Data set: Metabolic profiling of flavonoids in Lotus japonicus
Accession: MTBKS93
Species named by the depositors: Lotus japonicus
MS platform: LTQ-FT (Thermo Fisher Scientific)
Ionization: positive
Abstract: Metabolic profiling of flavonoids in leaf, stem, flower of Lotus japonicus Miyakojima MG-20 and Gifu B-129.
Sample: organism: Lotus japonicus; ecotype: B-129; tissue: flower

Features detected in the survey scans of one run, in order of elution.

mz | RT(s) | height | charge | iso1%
810.395 | 1515 | 7.1e4 | - | -
249.206 | 1516 | 3.5e4 | - | -
277.139 | 1519 | 2.5e4 | - | -
249.206 | 1521 | 3.3e4 | - | -
266.232 | 1522 | 2.9e4 | - | -
331.102 | 1524 | 2.1e4 | - | -
378.035 | 1526 | 5.7e4 | - | -
277.139 | 1526 | 2.4e4 | - | -
1101.655 | 1526 | 2.1e4 | - | -
367.229 | 1527 | 2.0e4 | - | -
282.096 | 1529 | 6.6e4 | - | -
540.610 | 1529 | 3.6e4 | - | -
810.391 | 1530 | 7.8e4 | - | -
718.291 | 1530 | 2.0e4 | - | -
331.105 | 1531 | 7.3e4 | - | -
376.038 | 1531 | 6.0e4 | - | -
550.848 | 1531 | 2.0e4 | 1 | 46
405.022 | 1532 | 2.0e4 | - | -
249.206 | 1534 | 3.4e4 | - | -
935.403 | 1534 | 2.4e4 | 2 | 85
266.232 | 1535 | 2.4e4 | - | -
380.031 | 1535 | 6.3e4 | - | -
389.051 | 1535 | 2.9e4 | - | -
810.388 | 1536 | 9.8e4 | - | -
1126.686 | 1536 | 6.4e4 | - | -
378.035 | 1537 | 5.7e4 | - | -
643.150 | 1537 | 3.4e4 | 1 | 36
279.155 | 1538 | 6.8e4 | - | -
377.043 | 1538 | 3.6e4 | - | -
883.207 | 1538 | 1.1e5 | 1 | 59
639.124 | 1539 | 1.8e4 | 1 | 29
318.118 | 1539 | 7.7e4 | 1 | 17
323.074 | 1539 | 5.1e4 | - | -
1101.655 | 1539 | 2.3e4 | - | -
618.203 | 1539 | 2.0e4 | - | -
811.919 | 1539 | 1.7e4 | - | -
623.158 | 1540 | 5.6e4 | 1 | 24
620.149 | 1540 | 2.0e4 | - | -
655.095 | 1540 | 1.8e4 | - | -
266.232 | 1542 | 2.9e4 | - | -
260.113 | 1544 | 3.8e4 | - | -
271.188 | 1544 | 2.1e4 | - | -
550.848 | 1544 | 1.9e4 | - | -
284.110 | 1545 | 2.8e4 | - | -
1139.608 | 1546 | 6.0e4 | - | -
611.287 | 1546 | 1.8e4 | - | -
271.188 | 1548 | 1.7e4 | - | -
551.338 | 1548 | 2.0e4 | - | -
279.155 | 1549 | 6.7e4 | - | -
260.113 | 1550 | 3.7e4 | - | -
266.232 | 1551 | 2.4e4 | - | -
318.118 | 1551 | 2.1e4 | - | -
550.848 | 1553 | 1.8e4 | - | -
249.206 | 1553 | 3.4e4 | - | -
266.232 | 1553 | 2.3e4 | - | -
499.143 | 1554 | 3.7e4 | - | -
277.139 | 1554 | 2.6e4 | - | -
378.035 | 1556 | 5.9e4 | - | -
377.038 | 1557 | 5.5e4 | - | -
279.154 | 1558 | 6.4e4 | - | -
261.118 | 1558 | 5.3e4 | - | -
379.039 | 1559 | 3.6e4 | - | -
376.038 | 1560 | 5.7e4 | - | -
344.228 | 1561 | 4.7e4 | - | -
628.159 | 1563 | 3.8e4 | 1 | 15
266.232 | 1563 | 2.6e4 | - | -
289.575 | 1563 | 1.8e4 | 2 | 33
580.153 | 1564 | 7.6e4 | - | -
249.206 | 1565 | 3.6e4 | - | -
649.138 | 1565 | 2.5e4 | - | -
601.131 | 1566 | 1.7e4 | - | -
810.394 | 1566 | 5.6e4 | - | -
1139.610 | 1566 | 2.3e4 | - | -
610.269 | 1568 | 7.1e4 | - | -
261.115 | 1568 | 6.7e4 | - | -
550.848 | 1569 | 1.7e4 | - | -
344.226 | 1570 | 2.4e4 | - | -
277.139 | 1570 | 2.2e4 | - | -
376.038 | 1573 | 5.7e4 | - | -
389.217 | 1577 | 3.7e4 | - | -
550.847 | 1577 | 1.8e4 | - | -
378.035 | 1578 | 5.7e4 | - | -
266.232 | 1578 | 3.2e4 | - | -
284.108 | 1578 | 3.6e4 | - | -
391.283 | 1578 | 2.0e4 | - | -
277.139 | 1581 | 2.1e4 | - | -
389.217 | 1582 | 4.1e4 | - | -
249.206 | 1582 | 3.4e4 | - | -
271.188 | 1582 | 1.8e4 | - | -
378.035 | 1584 | 4.9e4 | - | -
260.113 | 1584 | 3.6e4 | - | -
266.232 | 1585 | 2.9e4 | - | -
277.140 | 1588 | 8.4e4 | - | -
789.208 | 1589 | 5.1e4 | 1 | 35
378.035 | 1590 | 5.4e4 | - | -
266.232 | 1590 | 2.8e4 | - | -
858.265 | 1590 | 2.0e4 | - | -
377.042 | 1591 | 4.9e4 | - | -
376.038 | 1591 | 5.9e4 | - | -
562.334 | 1591 | 2.0e4 | - | -
